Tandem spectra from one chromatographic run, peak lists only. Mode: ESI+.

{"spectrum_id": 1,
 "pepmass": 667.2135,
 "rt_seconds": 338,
 "mzs": [337.1023,338.1007,233.0699,337.2346,665.3424,353.1444,337.2044,353.0786,353.1152,357.1327,211.0735,351.2027,651.3853,333.1520,251.1339,353.2316,233.1671,508.2775],
 "intensities": [1.00,0.28,0.19,0.16,0.15,0.14,0.12,0.12,0.12,0.10,0.10,0.10,0.09,0.09,0.09,0.09,0.08,0.08]}

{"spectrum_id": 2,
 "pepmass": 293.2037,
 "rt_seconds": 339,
 "mzs": [291.1815,253.1452,275.1474,275.2095,265.1212,125.1043,165.1236,254.1378,249.0537,275.1893,237.0654,149.0945,229.2013,229.0384,253.0592,235.7665,257.2404,163.1066],
 "intensities": [1.00,0.83,0.67,0.60,0.53,0.50,0.50,0.50,0.48,0.47,0.43,0.37,0.37,0.36,0.36,0.35,0.35,0.33]}

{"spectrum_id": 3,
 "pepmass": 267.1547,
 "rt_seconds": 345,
 "mzs": [267.1514,165.1258,125.0933,121.1050,205.1869,98.9744,155.1140,169.0856,163.1404,205.1636,265.1315,206.1636,249.1641,161.1279,247.2100,251.1951,263.0736],
 "intensities": [1.00,0.12,0.10,0.09,0.09,0.09,0.09,0.08,0.08,0.08,0.08,0.07,0.07,0.06,0.06,0.05,0.02]}

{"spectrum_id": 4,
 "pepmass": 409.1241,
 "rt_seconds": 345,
 "mzs": [409.1210,407.1578,277.2084,337.2169,331.2152,177.1254,333.1726,209.1013,357.2251,133.0779,166.0483,123.0699,212.0934,222.1946,224.0652,341.0243,111.0778,407.2782],
 "intensities": [1.00,0.13,0.07,0.07,0.06,0.05,0.05,0.05,0.05,0.05,0.05,0.05,0.05,0.05,0.05,0.05,0.04,0.04]}

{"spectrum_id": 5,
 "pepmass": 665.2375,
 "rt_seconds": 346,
 "mzs": [351.1188,337.1039,352.1202,338.1068,663.4249,351.0343,353.1271,339.1033],
 "intensities": [1.00,0.79,0.24,0.16,0.05,0.04,0.03,0.02]}

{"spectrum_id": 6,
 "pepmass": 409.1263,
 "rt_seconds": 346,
 "mzs": [409.1218,407.1484,99.0303,163.1118,100.1150,159.0864,265.1123,167.0879,206.1608,273.1616,331.1757,221.2187,202.1552,351.1028,373.3237,352.0128,99.0659,155.0453],
 "intensities": [1.00,0.21,0.19,0.15,0.13,0.12,0.12,0.12,0.12,0.12,0.11,0.11,0.10,0.10,0.10,0.10,0.09,0.09]}

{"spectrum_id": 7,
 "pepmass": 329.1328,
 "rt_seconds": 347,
 "mzs": [149.0563,289.1524,191.1094,207.0692,157.1235,327.1910,163.0760,150.0684,149.0270,295.1950,105.0688,179.0864,292.2016,163.0459,185.0274,313.2545,315.1166,293.2212],
 "intensities": [1.00,0.59,0.36,0.34,0.33,0.33,0.33,0.28,0.27,0.26,0.25,0.22,0.19,0.18,0.17,0.13,0.12,0.08]}

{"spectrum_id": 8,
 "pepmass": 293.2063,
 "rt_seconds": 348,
 "mzs": [293.2096,277.2242,107.0415,167.1218,162.0731,171.1064,193.1152,243.0987,153.1084,219.1735,209.1143,275.1549,275.2033,162.1348,231.1642,291.1921,109.0605,257.1970],
 "intensities": [1.00,0.58,0.17,0.17,0.17,0.15,0.15,0.14,0.13,0.13,0.12,0.12,0.12,0.11,0.11,0.11,0.10,0.09]}

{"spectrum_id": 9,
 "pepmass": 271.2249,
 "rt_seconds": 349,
 "mzs": [271.2217,235.2090,253.2177,95.0849,195.0584,91.0528,137.1300,253.1823,224.2109,99.0444,269.1795,111.1099,125.1347,99.0656,189.0876,167.1031,269.0427,99.0799],
 "intensities": [1.00,0.31,0.18,0.14,0.12,0.11,0.11,0.11,0.10,0.10,0.10,0.08,0.08,0.08,0.07,0.07,0.07,0.07]}

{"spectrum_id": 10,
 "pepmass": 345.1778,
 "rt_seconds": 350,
 "mzs": [345.1748,163.0729,164.0805,289.1148,105.0331,111.0780,164.0600,123.1023,291.0826,245.0810,330.1703,233.0520,343.3039,173.1231,239.2284,329.2011,212.9957,161.1260],
 "intensities": [1.00,0.80,0.30,0.11,0.10,0.09,0.08,0.08,0.06,0.06,0.06,0.06,0.06,0.05,0.05,0.05,0.05,0.04]}

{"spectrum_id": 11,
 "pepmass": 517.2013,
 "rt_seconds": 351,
 "mzs": [149.0585,233.0693,307.1235,514.9391,515.3251,501.3331,193.0768,165.1038,225.1037,193.0198,259.1424,105.0229,213.8688,374.2044,211.1407,173.0785,231.1737,324.2677],
 "intensities": [1.00,0.84,0.35,0.18,0.18,0.16,0.16,0.15,0.15,0.14,0.13,0.13,0.13,0.12,0.12,0.11,0.11,0.11]}

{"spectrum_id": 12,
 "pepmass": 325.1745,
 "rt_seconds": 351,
 "mzs": [213.0494,269.1131,325.1777,156.9905,309.2150,323.1918,211.0826,267.0635,289.2588,271.1104,289.1748,231.0585,167.1360,193.1157,209.1910,138.9593,139.1139,156.9324],
 "intensities": [1.00,0.79,0.56,0.41,0.17,0.17,0.16,0.15,0.15,0.13,0.13,0.12,0.12,0.12,0.11,0.11,0.11,0.11]}

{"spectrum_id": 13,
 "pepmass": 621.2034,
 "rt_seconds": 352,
 "mzs": [337.0966,337.0491,338.1086,619.3453,339.1579,143.1003,470.8101,111.0776,329.9565,307.2246,307.1113,339.1240,353.2105,226.1828,245.9389,391.1891,263.0568,560.3152],
 "intensities": [1.00,0.18,0.16,0.13,0.08,0.08,0.07,0.06,0.06,0.06,0.06,0.06,0.06,0.06,0.06,0.06,0.06,0.06]}

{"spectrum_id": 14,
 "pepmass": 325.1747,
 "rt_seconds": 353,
 "mzs": [269.1089,213.0529,156.9932,323.1788,138.9787,209.1213,307.2656,119.0839,279.1950,270.1200,167.0742,265.2202,299.0800,284.2033,309.1743,105.0721,169.1260,243.2077],
 "intensities": [1.00,0.75,0.44,0.41,0.35,0.33,0.33,0.29,0.28,0.26,0.26,0.24,0.24,0.23,0.22,0.21,0.21,0.21]}

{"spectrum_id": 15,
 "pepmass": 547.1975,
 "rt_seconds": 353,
 "mzs": [337.1034,338.1042,233.0785,545.3468,337.0231,221.1387,339.1086,319.2477,247.0143,281.1382,433.2610,278.2035,248.2108,228.1349,545.1756,107.0825,249.1510,347.1728],
 "intensities": [1.00,0.19,0.15,0.08,0.07,0.05,0.05,0.04,0.04,0.04,0.04,0.04,0.04,0.04,0.04,0.04,0.04,0.04]}

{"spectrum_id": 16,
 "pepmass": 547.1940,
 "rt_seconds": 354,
 "mzs": [337.1092,338.1189,364.2195,545.1712,545.2948,277.0579,529.3723,337.0194,253.1033,338.0780,489.1943,289.1329,211.1095,477.2534,201.1361,121.0530,175.1028,201.0867],
 "intensities": [1.00,0.42,0.24,0.21,0.21,0.20,0.20,0.19,0.19,0.19,0.17,0.17,0.16,0.16,0.16,0.15,0.15,0.15]}

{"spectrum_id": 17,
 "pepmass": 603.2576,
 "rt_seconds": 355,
 "mzs": [261.1090,365.1336,366.1367,262.1113,337.1084,259.1048,365.0508,263.1190,600.3837,211.0661,108.9742],
 "intensities": [1.00,0.82,0.17,0.13,0.05,0.04,0.04,0.03,0.02,0.02,0.02]}

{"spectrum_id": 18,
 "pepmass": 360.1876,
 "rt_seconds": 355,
 "mzs": [163.0740,164.0783,105.0330],
 "intensities": [1.00,0.15,0.14]}

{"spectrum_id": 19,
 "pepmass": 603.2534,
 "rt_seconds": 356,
 "mzs": [261.1065,365.1347,366.1330,262.1113,259.0913,261.0157,262.0724,367.1320,163.0692,365.0185,569.2980,600.4249,169.0875,263.1194,368.2731,151.9100,445.2935,583.3206],
 "intensities": [1.00,0.70,0.26,0.16,0.05,0.04,0.04,0.03,0.03,0.03,0.03,0.03,0.03,0.03,0.03,0.03,0.02,0.02]}

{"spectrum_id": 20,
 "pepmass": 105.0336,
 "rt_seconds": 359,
 "mzs": [105.0347,105.0136,105.0742,104.4693],
 "intensities": [1.00,0.17,0.10,0.06]}

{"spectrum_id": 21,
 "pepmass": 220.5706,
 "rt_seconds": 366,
 "mzs": [163.0684,105.0355,215.0241,182.9693,159.1036,160.9963,198.0100,106.0432,164.1897],
 "intensities": [1.00,0.63,0.32,0.21,0.19,0.16,0.16,0.12,0.07]}

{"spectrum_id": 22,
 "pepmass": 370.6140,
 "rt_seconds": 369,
 "mzs": [163.0749,105.0337,164.0706,368.1450,164.0850,253.0101,318.0085,99.0784,105.0030,223.1540,163.0416,125.0993,330.2179,106.0322,234.9929,333.1584,335.0276,351.1884],
 "intensities": [1.00,0.34,0.10,0.10,0.07,0.07,0.07,0.06,0.05,0.05,0.04,0.04,0.04,0.04,0.04,0.04,0.04,0.04]}

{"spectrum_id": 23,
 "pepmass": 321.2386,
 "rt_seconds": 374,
 "mzs": [321.2374,281.2398,283.0483,173.1239,303.2155,319.2298,304.2351,187.1043,135.0968,263.2024,298.1127,319.3509,269.1920,265.1779,164.1571,118.8732,287.1095],
 "intensities": [1.00,0.06,0.06,0.06,0.06,0.05,0.05,0.05,0.04,0.04,0.04,0.03,0.03,0.03,0.03,0.01,0.01]}

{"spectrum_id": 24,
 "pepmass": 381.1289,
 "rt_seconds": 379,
 "mzs": [381.1241,261.1080,262.1120,363.2984,379.2700,341.2085,137.0649,97.1029,254.1165,317.1916,319.2789,379.0699,107.0915,359.2053,151.1516,359.2319,379.1287,379.2318],
 "intensities": [1.00,0.80,0.22,0.08,0.08,0.06,0.05,0.04,0.04,0.04,0.04,0.04,0.04,0.04,0.03,0.03,0.03,0.03]}

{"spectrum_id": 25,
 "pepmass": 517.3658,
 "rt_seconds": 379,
 "mzs": [517.3607,121.0627,495.2428,177.1186,133.0842,451.2353,312.2361,232.1281,164.1008,245.1385,164.0631,371.2494,209.1187,515.1771,386.2535,221.1463,222.0844,144.0784],
 "intensities": [1.00,0.18,0.11,0.10,0.10,0.10,0.09,0.09,0.09,0.09,0.08,0.08,0.07,0.07,0.07,0.07,0.07,0.07]}

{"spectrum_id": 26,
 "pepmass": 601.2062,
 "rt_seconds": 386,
 "mzs": [601.2055,365.1385,261.1114,305.2497,381.0955,319.2273,133.0725,133.0892,87.0422,450.7616,177.1058,233.0751,234.0658,261.2231,284.2634,163.0395,337.1007,365.0720],
 "intensities": [1.00,0.27,0.12,0.07,0.06,0.06,0.05,0.05,0.05,0.04,0.04,0.04,0.04,0.04,0.04,0.03,0.03,0.03]}

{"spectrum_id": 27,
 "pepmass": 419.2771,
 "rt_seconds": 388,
 "mzs": [419.2758,163.0742,164.0789,401.3096,193.1585,99.1273,367.0328,237.1213,399.2485,272.2054,136.0160,164.0493,254.1248,318.6957,195.1273,271.2395,123.0769,133.0819],
 "intensities": [1.00,0.31,0.05,0.03,0.02,0.02,0.02,0.02,0.02,0.02,0.02,0.02,0.02,0.02,0.02,0.02,0.02,0.01]}

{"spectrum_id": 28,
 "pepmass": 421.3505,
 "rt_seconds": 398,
 "mzs": [421.3465,239.1473,133.0831,89.0608,177.1138,240.1402,221.1488,239.0795,111.0998,195.1177,113.1271,272.2471,229.1181,123.1168,151.1008,178.1552,125.1382,85.1098],
 "intensities": [1.00,0.51,0.25,0.18,0.14,0.09,0.09,0.08,0.08,0.07,0.06,0.06,0.06,0.06,0.06,0.05,0.05,0.05]}

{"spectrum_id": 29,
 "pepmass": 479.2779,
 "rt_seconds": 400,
 "mzs": [219.0035,479.2751,349.1397,405.2017,136.9996,237.0115,191.0083,423.2110,293.0808,193.0627,465.3739,249.1248,220.0072,200.9983,406.2126,275.0685,477.3153,350.1416],
 "intensities": [1.00,0.76,0.28,0.21,0.19,0.18,0.16,0.12,0.11,0.10,0.09,0.09,0.07,0.07,0.06,0.05,0.05,0.05]}

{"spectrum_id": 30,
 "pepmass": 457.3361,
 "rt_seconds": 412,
 "mzs": [455.3562,207.1736,437.3436,233.1526,271.0776,247.1356,439.3402,231.1774,208.1644,182.1082,230.1455,169.1101,419.3452,437.3152,257.1802,139.0730,119.0834,263.2102],
 "intensities": [1.00,0.38,0.28,0.25,0.23,0.21,0.20,0.18,0.14,0.14,0.13,0.12,0.12,0.12,0.11,0.11,0.10,0.10]}

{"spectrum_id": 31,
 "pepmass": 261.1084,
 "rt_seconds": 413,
 "mzs": [261.1049,249.0441,236.1070,209.1651,199.0169,259.0890,178.1627],
 "intensities": [1.00,0.04,0.03,0.03,0.02,0.02,0.02]}

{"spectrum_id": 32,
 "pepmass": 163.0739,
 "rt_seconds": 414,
 "mzs": [163.0727,105.0336,106.0319,81.0402,105.0576,105.0022,105.1082],
 "intensities": [1.00,0.20,0.06,0.06,0.05,0.03,0.02]}

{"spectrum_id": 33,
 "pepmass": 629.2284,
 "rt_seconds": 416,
 "mzs": [629.2360,325.2006,261.0992,409.1199,337.0996,339.1025,105.0332,338.1136,507.1619,338.0992,193.0865,627.3862,273.1439,333.1636,99.1207,429.3701,326.1917,382.1053],
 "intensities": [1.00,0.21,0.20,0.15,0.09,0.06,0.06,0.06,0.05,0.05,0.05,0.05,0.05,0.05,0.04,0.04,0.04,0.04]}

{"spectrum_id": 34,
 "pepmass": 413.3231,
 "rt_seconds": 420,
 "mzs": [413.3261,395.3743,139.1158,115.0781,411.3661,233.0888,394.2756,161.1054,186.0852,352.8487,411.2605,297.9342,109.0896,97.0977,155.0797,175.1414,378.2647,296.2291],
 "intensities": [1.00,0.07,0.04,0.04,0.04,0.04,0.04,0.04,0.04,0.04,0.03,0.03,0.03,0.03,0.03,0.03,0.03,0.03]}

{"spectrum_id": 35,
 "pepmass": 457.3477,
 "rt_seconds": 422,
 "mzs": [457.3484,455.3387,271.0766,441.3322,325.2686,118.0960,231.2035,165.0367,147.0815,455.3665,150.0448,415.3176,439.3105,177.0930,206.1240,124.0757,155.0776,329.2447],
 "intensities": [1.00,0.08,0.07,0.07,0.06,0.06,0.06,0.05,0.05,0.05,0.05,0.05,0.05,0.05,0.04,0.04,0.04,0.04]}

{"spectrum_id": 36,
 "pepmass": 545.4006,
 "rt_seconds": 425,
 "mzs": [545.3984,337.1058,313.1937,543.3409,175.1331,337.0709,447.2859,371.2273,338.1112,299.2106,241.1221,118.0774,543.3873,291.1960,331.2160,245.2250,235.1579,510.3559],
 "intensities": [1.00,0.16,0.05,0.05,0.04,0.04,0.04,0.03,0.03,0.03,0.03,0.03,0.03,0.03,0.03,0.03,0.02,0.02]}

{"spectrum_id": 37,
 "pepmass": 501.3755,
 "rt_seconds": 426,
 "mzs": [501.3697,261.1083,482.3687,499.3552,485.3657,397.3051,498.4285,481.3430,163.0495,459.2750,408.2550,261.0757,155.1751,109.0671,187.1331,359.2012,142.0880,373.2703],
 "intensities": [1.00,0.04,0.04,0.04,0.03,0.03,0.03,0.03,0.03,0.03,0.03,0.02,0.02,0.02,0.02,0.02,0.02,0.02]}

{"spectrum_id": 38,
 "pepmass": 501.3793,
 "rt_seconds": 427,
 "mzs": [501.3804,499.3410,444.3394,154.0852,159.0512,287.1918,257.1732,261.1518,295.2015,197.0094,211.1372,320.2215,459.3033,261.0802,411.3682,499.1968,466.3419,482.3780],
 "intensities": [1.00,0.09,0.07,0.05,0.05,0.05,0.05,0.05,0.05,0.05,0.05,0.05,0.05,0.05,0.05,0.05,0.04,0.04]}

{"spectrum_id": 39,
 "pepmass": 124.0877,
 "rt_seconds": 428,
 "mzs": [124.0848,123.0979,124.0343,123.0819],
 "intensities": [1.00,0.20,0.14,0.12]}

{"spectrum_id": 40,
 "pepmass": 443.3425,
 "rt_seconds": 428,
 "mzs": [443.3372,171.1162,179.0612,389.1878,315.0958,441.3404,285.2137,365.1198,240.1971,211.1359,387.3232,425.3531,161.0962,191.1090,237.1190,252.1951,192.0818,213.1251],
 "intensities": [1.00,0.09,0.08,0.08,0.07,0.07,0.06,0.06,0.06,0.05,0.05,0.05,0.05,0.05,0.05,0.05,0.05,0.05]}

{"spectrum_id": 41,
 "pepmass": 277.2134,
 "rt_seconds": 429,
 "mzs": [277.2093,117.0696,270.8481,97.0981],
 "intensities": [1.00,0.23,0.11,0.10]}

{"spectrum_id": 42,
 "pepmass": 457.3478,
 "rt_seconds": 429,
 "mzs": [457.3507,325.2882,455.3442,189.1601,291.1991,121.1086,207.0649,286.1708,187.0301,272.1752,437.3377,213.1721,412.3339,127.0786,455.4211,223.1170,281.1596,127.1057],
 "intensities": [1.00,0.18,0.09,0.08,0.07,0.06,0.06,0.06,0.06,0.06,0.06,0.06,0.06,0.05,0.05,0.05,0.05,0.05]}

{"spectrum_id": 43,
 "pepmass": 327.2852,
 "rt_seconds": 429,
 "mzs": [325.1959,325.2834,105.0755,309.2729,213.1510,205.1923,310.2924,261.1085,273.2637,95.0829,253.2250,161.1250,245.2141,197.1090,175.1507,308.2661,213.1886,151.1055],
 "intensities": [1.00,0.17,0.12,0.10,0.09,0.08,0.08,0.07,0.07,0.06,0.06,0.06,0.05,0.05,0.05,0.05,0.05,0.04]}

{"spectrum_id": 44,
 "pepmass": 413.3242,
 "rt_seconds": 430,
 "mzs": [413.3247,411.3605,105.0652,299.1736,186.1349,393.3466,95.0836,285.2157,285.2425,183.1129,197.1591,119.0797,211.0317,379.3140,353.1365,295.2356,132.0869,151.9939],
 "intensities": [1.00,0.30,0.08,0.08,0.08,0.07,0.07,0.07,0.06,0.06,0.05,0.05,0.05,0.05,0.05,0.05,0.05,0.05]}

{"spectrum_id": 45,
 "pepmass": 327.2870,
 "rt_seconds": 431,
 "mzs": [325.2023,325.2646,273.2499,325.0988,97.0955,123.1234,141.0819,95.0849,310.2715,125.0884,239.2024,213.1759,179.1496,139.1140,261.0956,291.2197,195.0655,269.1173],
 "intensities": [1.00,0.14,0.11,0.11,0.08,0.07,0.07,0.07,0.07,0.06,0.06,0.06,0.05,0.05,0.05,0.05,0.04,0.04]}

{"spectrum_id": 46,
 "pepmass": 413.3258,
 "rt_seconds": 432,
 "mzs": [411.3467,193.1565,89.0577,396.3646,105.0353,255.2703,177.1273,411.2843,158.0991,113.0958,337.0862,178.0878,277.2171,97.0281,231.0217,243.2127,384.3537,268.2233],
 "intensities": [1.00,0.69,0.65,0.60,0.52,0.52,0.49,0.47,0.46,0.45,0.45,0.43,0.41,0.40,0.39,0.38,0.38,0.37]}

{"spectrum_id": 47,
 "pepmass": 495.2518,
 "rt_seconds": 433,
 "mzs": [495.2575,493.3226,439.1793,117.0873,440.2044,493.2439,337.0774,457.2933,213.1484,117.0696,283.1901,333.1705,369.1684,383.1251,101.0542,233.0899,268.1135,328.0803],
 "intensities": [1.00,0.84,0.21,0.17,0.15,0.15,0.13,0.13,0.12,0.12,0.12,0.11,0.10,0.10,0.10,0.09,0.09,0.09]}

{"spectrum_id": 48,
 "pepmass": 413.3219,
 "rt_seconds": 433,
 "mzs": [413.3244,395.3540,411.3061,411.3479,395.3081,119.0822,253.1858,199.1445,181.1487,197.1390,201.1709,299.2579,267.1195,152.1520,111.1057,150.8650,379.3006,179.1387],
 "intensities": [1.00,0.15,0.13,0.11,0.10,0.09,0.09,0.09,0.08,0.08,0.07,0.07,0.07,0.07,0.06,0.06,0.06,0.06]}

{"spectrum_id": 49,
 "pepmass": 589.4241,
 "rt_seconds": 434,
 "mzs": [589.4252,411.3627,412.3561,429.3680,393.3369,411.2244,263.0612,245.0101,555.4498,571.4207,85.0631,189.1094,587.3004,367.2704,394.3512,587.4203,261.1154,307.2599],
 "intensities": [1.00,0.21,0.05,0.04,0.03,0.03,0.02,0.02,0.02,0.02,0.02,0.02,0.02,0.02,0.02,0.02,0.02,0.02]}

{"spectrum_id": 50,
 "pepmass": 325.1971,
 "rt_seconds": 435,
 "mzs": [325.1957,307.2587,307.2856,307.3025,323.2492,289.2865,139.0848,171.1298,266.2499,177.1493,224.2091,309.1291,99.1145,245.1922,162.0853,170.1649,97.0545,323.1831],
 "intensities": [1.00,0.03,0.03,0.03,0.03,0.03,0.02,0.02,0.02,0.02,0.02,0.02,0.02,0.02,0.02,0.02,0.02,0.02]}

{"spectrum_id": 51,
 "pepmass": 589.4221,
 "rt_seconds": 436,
 "mzs": [589.4252,411.3607,587.2875,412.3781,133.0919,393.3485,429.3579,169.0088,183.0958,292.1371,307.2768,586.4858,265.1573,395.2121,284.1037,291.2325,587.2421,435.3539],
 "intensities": [1.00,0.20,0.08,0.07,0.04,0.04,0.04,0.03,0.03,0.03,0.03,0.03,0.03,0.03,0.03,0.03,0.03,0.03]}

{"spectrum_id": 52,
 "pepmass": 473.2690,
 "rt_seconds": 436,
 "mzs": [315.1420,471.3250,287.0692,113.0237,169.0828,343.1397,185.0048,471.2805,371.2079,231.0158,191.1798,227.1352,259.0831,473.2744,337.0989,175.1451,166.9947,361.1479],
 "intensities": [1.00,0.57,0.46,0.44,0.44,0.44,0.31,0.30,0.30,0.27,0.20,0.19,0.17,0.17,0.16,0.13,0.13,0.13]}

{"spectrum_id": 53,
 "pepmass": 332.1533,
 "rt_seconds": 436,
 "mzs": [149.0592,330.2101,150.0429,239.1938,239.2335,221.2179,208.1225,296.1859,105.0288,209.1199,251.8612,271.2751,279.2256,313.2560,314.2554],
 "intensities": [1.00,0.36,0.27,0.24,0.24,0.22,0.18,0.17,0.11,0.10,0.09,0.09,0.06,0.06,0.06]}

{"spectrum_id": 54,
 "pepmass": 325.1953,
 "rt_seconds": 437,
 "mzs": [325.1981,185.1528,209.1926,289.2798,261.0089,267.1624,111.0814,153.1232,307.2883,243.1697,269.1236,93.0714,161.1237,264.2444,215.1105,249.2135,296.1643,193.0477],
 "intensities": [1.00,0.06,0.05,0.04,0.04,0.04,0.04,0.04,0.04,0.03,0.03,0.03,0.03,0.03,0.03,0.03,0.03,0.03]}

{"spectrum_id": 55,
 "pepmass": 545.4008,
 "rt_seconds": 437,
 "mzs": [545.4048,337.1031,233.0788,133.0859,325.1358,503.2959,338.0982,465.3473,173.0418,268.1839,229.1471,175.1519,383.2584,307.2833,289.2022,523.3775,446.9525,264.2520],
 "intensities": [1.00,0.16,0.06,0.03,0.03,0.03,0.03,0.03,0.03,0.03,0.03,0.02,0.02,0.02,0.02,0.02,0.02,0.02]}

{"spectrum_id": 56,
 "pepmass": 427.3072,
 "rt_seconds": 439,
 "mzs": [425.2656,299.2508,407.3347,165.0769,243.1696,407.3615,171.0859,303.2713,311.2578,244.1771,231.1999,313.2585,382.3281,201.1639,411.3033,172.1300,233.1527,374.1945],
 "intensities": [1.00,0.71,0.68,0.65,0.63,0.63,0.58,0.58,0.58,0.55,0.54,0.53,0.52,0.51,0.51,0.48,0.48,0.48]}

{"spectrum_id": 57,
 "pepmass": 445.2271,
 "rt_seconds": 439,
 "mzs": [445.2310,443.3513,443.3203,425.3278,389.1772,233.0746,189.1660,283.2757,259.0274,281.2083,260.1681,315.1028,333.1227,389.1465,429.3400,408.3194,259.0044,397.1396],
 "intensities": [1.00,0.68,0.59,0.33,0.22,0.18,0.17,0.17,0.16,0.15,0.14,0.14,0.14,0.13,0.13,0.13,0.12,0.11]}

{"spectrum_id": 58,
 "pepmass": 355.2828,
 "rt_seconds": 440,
 "mzs": [355.2819,265.2493,233.0766,213.1765,339.2868,332.3026,293.2598,126.1220,353.0005,246.1385,221.1630,137.1338,253.2885,266.2668,331.2953,353.2787,266.2227,353.2038],
 "intensities": [1.00,0.42,0.32,0.31,0.30,0.29,0.27,0.25,0.24,0.23,0.21,0.21,0.21,0.19,0.19,0.17,0.17,0.13]}

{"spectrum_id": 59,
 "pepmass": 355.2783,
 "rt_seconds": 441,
 "mzs": [355.2758,332.2997,239.2024,151.0873,331.2842,297.2408,339.2885,331.3245,131.0935,197.2198,247.2321,338.1982,253.1562,230.1406,331.3523,353.2438,253.2141,313.2841],
 "intensities": [1.00,0.21,0.15,0.14,0.14,0.13,0.13,0.11,0.11,0.10,0.10,0.10,0.10,0.09,0.09,0.08,0.08,0.08]}

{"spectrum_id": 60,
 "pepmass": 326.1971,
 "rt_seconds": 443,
 "mzs": [326.2002,93.0701,135.1711,149.1216,213.0519,263.2725,269.1308,309.2759,199.1749,163.1476,324.3234,227.1915,321.0214,292.2437,107.1392],
 "intensities": [1.00,0.23,0.22,0.21,0.20,0.18,0.18,0.18,0.16,0.13,0.12,0.11,0.11,0.10,0.05]}

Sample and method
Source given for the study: environmental samples
Mass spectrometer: maXis
Sample: method: reverse phase C18, positive ESI, maXis II; setting: temperate forest facility; material: soil swab near human cadaver; treatment: cadaver decomposition
Study: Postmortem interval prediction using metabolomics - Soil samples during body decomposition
